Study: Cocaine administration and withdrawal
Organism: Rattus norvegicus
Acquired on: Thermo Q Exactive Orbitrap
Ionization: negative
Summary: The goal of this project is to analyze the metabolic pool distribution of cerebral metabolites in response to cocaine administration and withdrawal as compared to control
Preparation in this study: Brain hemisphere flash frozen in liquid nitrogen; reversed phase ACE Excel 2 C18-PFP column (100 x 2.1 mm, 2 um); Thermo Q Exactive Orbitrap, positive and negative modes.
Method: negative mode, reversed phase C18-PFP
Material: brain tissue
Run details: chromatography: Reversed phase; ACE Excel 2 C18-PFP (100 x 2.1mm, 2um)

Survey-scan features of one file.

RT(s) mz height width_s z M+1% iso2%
375 920.4 6.9e3 2 1 58 -
375 974.2 6.1e3 3 - - -
375 250.8 1.8e4 7 - - -
375 286.8 1.2e4 7 - - -
375 931.9 9.7e3 6 - - -
375 984.5 7.9e3 2 - - -
375 992.6 7.6e3 3 - - -
375 454.8 7.5e3 5 - - -
375 927.7 7.5e3 2 - - -
375 982.5 6.9e3 9 - - -
375 709.1 6.6e3 5 - - -
376 484.7 2.7e4 4 - - -
376 334.8 2.2e4 4 - - -
376 506.8 1.5e4 5 - - -
376 612.8 1.4e4 2 1 22 -
376 370.7 1.2e4 5 1 18 -
376 188.9 1.1e4 6 - - -
376 101.0 1.0e4 9 - - -
376 206.7 8.7e3 2 - - -
376 439.9 6.7e3 3 - - -
376 389.8 6.6e3 3 - - -
376 287.1 5.9e3 4 - - -
376 498.7 5.7e3 4 - - -
376 356.7 2.6e4 5 - - -
376 272.8 1.8e4 6 - - -
376 824.8 1.6e4 4 - - -
376 378.7 1.3e4 4 - - -
376 228.9 1.1e4 7 - - -
376 348.0 1.1e4 3 - - -
376 367.3 7.5e3 6 - - -
376 436.9 7.1e3 5 - - -
377 440.6 2.3e4 5 - - -
377 185.0 1.2e4 9 - - -
377 145.0 1.0e4 8 - - -
377 264.7 7.1e3 6 - - -
377 416.9 7.0e3 5 - - -
379 334.1 6.2e3 3 - - -
380 350.8 6.6e3 5 - - -
381 267.0 6.3e3 6 1 16 -
384 95.0 1.1e4 31 - - -
